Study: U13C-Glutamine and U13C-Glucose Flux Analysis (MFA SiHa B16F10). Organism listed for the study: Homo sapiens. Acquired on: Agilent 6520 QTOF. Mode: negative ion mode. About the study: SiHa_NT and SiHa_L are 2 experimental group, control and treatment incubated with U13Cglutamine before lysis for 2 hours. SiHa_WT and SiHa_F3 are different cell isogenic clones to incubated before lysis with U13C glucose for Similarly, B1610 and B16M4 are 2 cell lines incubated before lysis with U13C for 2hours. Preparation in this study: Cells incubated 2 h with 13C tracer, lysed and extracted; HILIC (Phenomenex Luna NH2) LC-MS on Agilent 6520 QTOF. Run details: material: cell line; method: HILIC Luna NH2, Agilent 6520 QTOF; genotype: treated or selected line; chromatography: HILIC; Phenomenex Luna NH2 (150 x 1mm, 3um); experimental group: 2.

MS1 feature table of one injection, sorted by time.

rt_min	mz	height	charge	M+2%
27.18	380.974	1.3e3	-	-
27.18	491.298	1.2e3	-	-
27.18	261.130	1.2e3	-	-
27.18	495.295	1.1e3	-	-
27.18	483.304	1.1e3	-	-
27.18	446.277	1.1e3	-	-
27.18	474.289	1.1e3	-	-
27.19	459.308	2.8e3	-	-
27.19	699.388	2.2e3	-	-
27.19	199.171	1.8e3	-	-
27.19	493.315	1.3e3	-	-
27.19	347.213	1.3e3	-	-
27.19	134.974	1.1e3	-	-
27.19	591.338	1.1e3	-	-
27.19	623.366	1.1e3	-	-
27.19	327.027	1.1e3	-	-
27.21	461.291	2.5e3	-	-
27.21	427.003	2.4e3	-	-
27.21	275.107	1.7e3	-	-
27.21	361.190	1.6e3	-	-
27.23	325.035	2.5e3	-	-
27.24	418.246	1.1e3	-	-
27.24	350.099	1.1e3	-	-
27.26	416.269	3.0e3	-	-
27.26	271.223	2.0e3	-	-
27.26	494.969	1.6e3	-	-
27.26	435.280	1.5e3	-	-
27.26	476.309	1.2e3	-	-
27.26	195.907	1.1e3	-	-
27.28	325.032	2.1e3	-	-
27.28	473.290	2.0e3	-	-
27.28	430.972	1.4e3	-	-
27.28	673.375	1.2e3	-	-
27.28	519.322	1.1e3	-	-
27.29	607.380	2.3e3	-	-
27.29	334.146	1.1e3	-	-
27.31	177.039	1.5e3	-	-
27.31	423.275	1.1e3	-	-
27.31	239.061	1.1e3	-	-
27.33	581.366	1.4e3	-	-
27.34	404.232	1.7e3	-	-
27.34	235.112	1.4e3	-	-
27.34	295.158	1.4e3	-	-
27.34	157.121	1.3e3	-	-
27.36	517.092	2.1e3	-	-
27.36	297.153	2.1e3	-	-
27.36	279.163	1.5e3	-	-
27.36	295.891	1.3e3	-	-
27.36	545.105	1.1e3	-	-
27.38	196.994	1.6e3	-	-
27.38	261.128	1.6e3	-	-
27.38	390.253	1.4e3	-	-
27.38	364.890	1.1e3	-	-
27.39	270.884	2.1e3	-	-
27.39	434.287	1.3e3	-	-
27.43	330.997	1.9e3	-	-
27.43	281.249	1.7e3	-	-
27.43	483.305	1.2e3	-	-
27.43	256.239	1.2e3	-	-
27.44	174.059	3.3e3	-	-
27.44	521.106	1.4e3	-	-
27.44	413.824	1.3e3	-	-
27.46	192.070	1.8e3	-	-
27.46	272.883	1.4e3	-	-
27.46	476.301	1.1e3	-	-
27.46	377.190	1.1e3	-	-
27.48	347.101	1.3e3	-	-
27.48	235.115	1.3e3	-	-
27.49	983.003	1.2e3	-	-
27.51	210.924	2.6e3	-	-
27.53	325.025	1.1e3	-	-
27.54	435.277	1.2e3	-	-
27.54	347.208	1.1e3	-	-
27.56	432.263	1.8e3	-	-
27.56	463.276	1.4e3	-	-
27.58	176.979	1.2e3	-	-
27.58	699.397	1.2e3	-	-
27.58	276.877	1.1e3	-	-
27.59	519.109	3.3e3	-	-
27.59	345.010	1.2e3	-	-
27.61	284.268	2.1e3	-	-
27.64	235.112	1.3e3	-	-
27.64	520.112	1.3e3	-	-
27.66	521.107	1.7e3	-	-
27.66	223.029	1.2e3	-	-
27.66	295.892	1.1e3	-	-
27.68	347.211	1.1e3	-	-
27.69	168.965	1.3e3	-	-
27.69	699.387	1.1e3	-	-
27.71	196.908	2.0e3	-	-
27.71	265.008	1.3e3	-	-
27.71	217.101	1.1e3	-	-
27.71	463.283	1.1e3	-	-
27.73	233.043	1.5e3	-	-
27.74	519.327	1.2e3	-	-
27.76	603.066	2.1e3	-	-
27.76	176.926	1.5e3	-	-
27.76	361.191	1.4e3	-	-
27.76	150.934	1.2e3	-	-
27.76	291.098	1.1e3	-	-
27.78	427.140	2.4e3	1	-
27.79	578.816	1.3e3	-	-
27.79	448.267	1.2e3	-	-
27.81	390.248	1.2e3	-	-
27.81	209.069	1.1e3	-	-
27.83	311.114	1.8e3	-	-
27.83	604.069	1.1e3	-	-
27.83	517.099	1.1e3	-	-
27.86	318.149	1.6e3	-	-
27.86	413.825	1.4e3	-	-
27.86	293.175	1.3e3	-	-
27.86	265.003	1.3e3	-	-
27.86	325.027	1.2e3	-	-
27.88	233.044	1.7e3	-	-
27.88	228.205	1.1e3	-	-
27.89	261.128	1.2e3	-	-
27.91	196.905	2.4e3	-	-
27.93	318.888	2.1e3	-	-
27.93	517.090	1.2e3	-	-
27.94	306.077	2.8e3	-	-
27.94	176.930	1.4e3	-	-
27.96	366.887	1.1e3	-	-
28.01	195.032	2.2e3	-	-
28.01	449.288	1.5e3	-	-
28.01	956.976	1.3e3	-	-
28.01	489.292	1.2e3	-	-
28.01	176.981	1.2e3	-	-
28.04	466.168	2.7e3	-	-
28.04	208.071	2.2e3	-	-
28.04	270.882	1.5e3	-	-
28.04	431.834	1.1e3	-	-
28.06	289.056	2.6e3	-	-
28.06	458.832	1.4e3	-	-
28.06	380.905	1.3e3	-	-
28.06	270.936	1.1e3	-	-
28.06	494.960	1.1e3	3	-
28.08	210.925	2.7e3	-	-
28.08	433.137	1.4e3	1	-
28.08	517.138	1.1e3	-	-
28.09	247.049	1.5e3	-	-
28.11	364.889	1.9e3	-	-
28.11	481.175	1.7e3	-	-
28.11	205.160	1.6e3	-	-
28.11	287.912	1.2e3	-	-
28.11	612.785	1.1e3	-	-
28.13	260.918	1.3e3	-	-
28.14	457.831	1.9e3	-	-
28.16	536.807	2.1e3	-	-
28.16	264.008	2.1e3	-	-
28.16	552.817	1.9e3	-	-
28.16	517.853	1.3e3	-	-
28.16	345.013	1.2e3	-	-
28.18	518.849	2.4e3	-	-
28.18	372.866	1.9e3	-	-
28.18	415.873	1.6e3	-	-
28.18	293.176	1.3e3	-	-
28.19	480.178	3.3e3	-	-
28.19	259.921	1.6e3	-	-
28.21	500.840	1.4e3	-	-
28.21	265.005	1.4e3	-	-
28.23	458.830	1.8e3	-	-
28.24	196.905	1.9e3	-	-
28.24	515.152	1.8e3	-	-
28.24	413.825	1.5e3	-	-
28.24	519.849	1.1e3	-	-
28.26	261.126	1.2e3	-	-
28.26	445.219	1.1e3	-	-
28.28	194.936	3.5e3	-	-
28.28	816.575	2.1e3	-	-
28.28	267.149	1.8e3	-	-
28.28	533.812	1.7e3	-	-
28.28	539.143	1.3e3	-	-
28.29	436.970	2.5e3	-	-
28.29	415.874	1.7e3	-	-
28.29	120.037	1.3e3	-	-
28.31	233.047	1.9e3	-	-
28.31	723.496	1.4e3	-	-
28.31	439.877	1.3e3	-	-
28.31	399.863	1.2e3	-	-
28.33	455.835	1.5e3	-	-
28.34	578.816	1.7e3	-	-
28.34	361.190	1.4e3	-	-
28.34	270.886	1.3e3	-	-
28.34	842.591	1.2e3	-	-
28.34	432.831	1.1e3	-	-
28.36	288.910	3.0e3	-	-
28.36	177.038	1.9e3	-	-
28.36	416.873	1.6e3	-	-
28.36	469.210	1.2e3	-	-
28.38	275.107	2.0e3	-	-
28.39	514.948	1.1e3	-	-
28.39	339.896	1.1e3	-	-
28.39	325.029	1.0e3	-	-
28.41	194.905	2.8e3	-	-
28.41	265.003	1.5e3	-	-
28.43	267.150	1.4e3	-	-
28.43	380.904	1.2e3	-	-
28.44	465.154	1.8e3	-	-
28.44	404.234	1.1e3	-	-
28.46	447.264	1.2e3	-	-
28.48	247.046	1.9e3	-	-
28.48	413.874	1.5e3	-	-
28.51	434.971	1.7e3	-	-
28.53	393.290	2.4e3	1	-
28.53	196.906	1.8e3	-	-
28.54	333.268	2.1e3	1	-
28.58	367.244	3.5e3	1	48
28.58	202.055	1.2e3	-	-
28.59	553.196	1.9e3	1	-
28.59	494.959	1.2e3	-	-
28.61	194.937	3.3e3	-	-
28.63	267.147	2.3e3	-	-
28.68	155.060	1.2e3	-	-
28.69	195.033	1.9e3	-	-
28.69	330.989	1.4e3	-	-
28.73	313.253	1.2e3	-	-
28.73	325.028	1.2e3	-	-
28.74	407.263	1.4e3	-	-
28.74	369.242	1.2e3	-	-
28.74	268.155	1.1e3	-	-
28.76	287.912	1.4e3	-	-
28.76	469.241	1.1e3	-	-
28.78	659.198	2.7e3	1	-
28.81	306.075	1.9e3	1	-
28.81	638.208	1.8e3	1	-
28.81	261.127	1.2e3	-	-
28.81	330.289	1.1e3	-	-
28.83	636.211	3.5e3	-	-
28.84	249.030	1.4e3	-	-
28.84	361.189	1.2e3	-	-
28.86	439.877	1.1e3	-	-
28.88	517.850	1.1e3	-	-
28.89	325.025	1.2e3	-	-
28.89	155.060	1.2e3	-	-
28.91	354.856	1.5e3	-	-
28.93	196.996	1.1e3	-	-
28.96	177.040	1.8e3	-	-
28.96	196.905	1.6e3	-	-
28.96	353.858	1.1e3	-	-
28.98	259.923	1.1e3	-	-
28.99	257.924	1.6e3	-	-
28.99	517.090	1.2e3	-	-
29.03	176.930	1.6e3	-	-
29.04	194.935	3.5e3	-	-
29.04	312.902	1.7e3	-	-
29.04	443.133	1.1e3	-	-
29.06	440.872	2.3e3	-	-
29.06	233.044	1.6e3	-	-
29.06	380.973	1.3e3	-	-
29.08	254.908	1.1e3	-	-
29.09	199.169	1.1e3	-	-
29.11	209.934	1.1e3	-	-
29.13	311.904	1.4e3	-	-
29.13	318.148	1.3e3	-	-
29.14	247.047	2.2e3	-	-
29.16	177.038	1.7e3	-	-
29.18	465.151	1.6e3	-	-
29.18	287.908	1.1e3	-	-
29.18	447.269	1.0e3	-	-
29.19	202.053	1.2e3	-	-
29.21	120.038	1.5e3	-	-
29.21	176.929	1.3e3	-	-
29.23	210.927	3.5e3	-	-
29.24	249.028	1.3e3	-	-
29.28	494.952	1.2e3	-	-
29.28	413.861	1.1e3	-	-
29.29	247.043	2.6e3	-	-
29.29	196.905	1.3e3	-	-
29.33	150.936	1.2e3	-	-
29.34	291.098	1.2e3	-	-
29.36	392.292	3.0e3	-	-
29.36	270.883	1.3e3	-	-
29.39	885.549	2.7e3	-	-
29.39	253.018	1.9e3	-	-
29.39	254.907	1.1e3	-	-
29.41	887.555	1.6e3	-	-
29.41	306.076	1.6e3	-	-
29.41	339.897	1.1e3	-	-
29.41	823.590	1.1e3	-	-
29.43	325.028	1.3e3	-	-
29.48	380.904	1.1e3	-	-
29.49	177.040	2.1e3	-	-
29.49	120.038	1.3e3	-	-
29.51	886.553	1.8e3	-	-
29.57	233.046	2.1e3	-	-
29.57	465.151	1.5e3	-	-
29.57	887.564	1.4e3	-	-
29.61	143.108	1.1e3	-	-
29.64	747.547	1.2e3	-	-
29.66	211.077	1.9e3	-	-
29.69	277.122	1.1e3	-	-
29.71	330.290	2.2e3	-	-
29.74	983.002	1.5e3	-	-
29.74	195.031	1.3e3	-	-
29.79	265.006	1.4e3	-	-
29.81	746.558	1.5e3	-	-
29.82	465.152	1.5e3	-	-
29.84	354.854	1.1e3	-	-
29.86	194.936	3.3e3	-	-
29.87	494.949	1.1e3	-	-
29.89	214.913	1.6e3	-	-
29.97	234.922	2.5e3	-	-
30.06	192.069	1.4e3	-	-
30.11	726.577	1.8e3	1	-
30.14	873.674	3.0e3	-	-
30.14	794.311	2.1e3	-	-
30.14	872.689	2.0e3	-	-
30.14	214.915	1.2e3	-	-
30.16	249.032	1.6e3	-	-
30.16	831.285	1.4e3	1	-
30.16	254.906	1.4e3	-	-
30.17	141.015	1.1e3	-	-
30.19	795.310	1.2e3	-	-
30.21	330.989	1.2e3	-	-
30.21	284.267	1.1e3	-	-
30.22	793.309	3.4e3	-	-
30.22	325.026	1.6e3	-	-
30.22	434.975	1.3e3	-	-
30.24	829.286	1.8e3	1	-
30.24	325.029	1.7e3	-	-
30.26	176.979	1.1e3	-	-
30.27	195.036	1.4e3	-	-
30.29	871.689	3.0e3	-	-
30.29	821.602	1.7e3	-	-
30.29	176.929	1.4e3	-	-
30.31	874.670	1.8e3	-	-
30.31	788.544	1.5e3	1	-
30.36	822.589	2.8e3	-	-
30.36	137.936	1.2e3	-	-
30.36	361.188	1.1e3	-	-
30.37	177.040	2.1e3	-	-
30.37	358.879	1.1e3	-	-
30.39	264.008	1.4e3	-	-
30.41	195.032	1.3e3	-	-
30.46	233.046	2.1e3	-	-
30.47	270.882	1.4e3	-	-
30.49	820.598	2.5e3	-	-
30.49	120.037	1.5e3	-	-
30.52	823.592	1.6e3	-	-
30.52	291.100	1.1e3	-	-
30.59	356.994	2.3e3	-	-
30.61	274.880	1.8e3	-	-
30.61	778.573	1.2e3	-	-
30.62	264.006	1.1e3	-	-
30.64	249.033	1.7e3	-	-
30.64	318.147	1.3e3	-	-
30.66	318.150	1.1e3	-	-
30.69	847.637	2.8e3	-	-
30.71	334.142	1.2e3	-	-
30.74	195.034	1.4e3	-	-
30.74	844.606	1.2e3	-	-
30.79	851.619	1.4e3	1	30
30.79	291.102	1.2e3	-	-
30.82	249.027	1.8e3	-	-
30.82	312.986	1.5e3	-	-
30.82	173.076	1.2e3	-	-
30.86	285.047	2.3e3	-	-
30.86	132.936	1.3e3	-	-
30.89	326.033	2.3e3	-	-
30.89	121.029	1.0e3	-	-
30.97	253.020	2.2e3	-	-
31.01	285.095	3.1e3	-	-
31.02	847.634	3.0e3	-	-
31.02	465.154	1.5e3	1	-
31.02	209.068	1.2e3	-	-
31.02	844.603	1.1e3	-	-
31.04	293.890	1.6e3	-	-
31.04	195.032	1.1e3	-	-
31.06	193.055	2.7e3	-	-
31.14	850.614	1.5e3	-	-
31.14	463.321	1.1e3	-	-
31.14	264.005	1.1e3	-	-
31.21	270.881	1.3e3	-	-
31.22	134.973	1.5e3	-	-
31.24	211.078	2.8e3	-	-
31.26	290.058	1.1e3	-	-
31.27	174.058	1.9e3	-	-
31.27	850.621	1.5e3	-	-
31.27	872.676	1.3e3	-	-
31.31	465.122	1.4e3	-	-
31.31	270.884	1.2e3	-	-
31.34	249.032	1.7e3	-	-
31.34	173.076	1.2e3	-	-
31.34	334.142	1.2e3	-	-
31.34	312.986	1.1e3	-	-
31.36	257.924	1.2e3	-	-
31.36	138.937	1.2e3	-	-
31.37	412.821	1.6e3	-	-
31.41	849.619	2.9e3	-	-
31.42	209.069	1.3e3	-	-
31.46	325.032	1.5e3	-	-
31.46	294.890	1.3e3	-	-
31.46	141.016	1.2e3	-	-
31.46	726.569	1.1e3	-	-
31.47	443.130	1.5e3	-	-
31.47	284.266	1.1e3	-	-
31.56	195.033	1.1e3	-	-
31.57	211.078	2.4e3	-	-
31.66	334.146	1.1e3	-	-
31.71	465.161	1.5e3	-	-
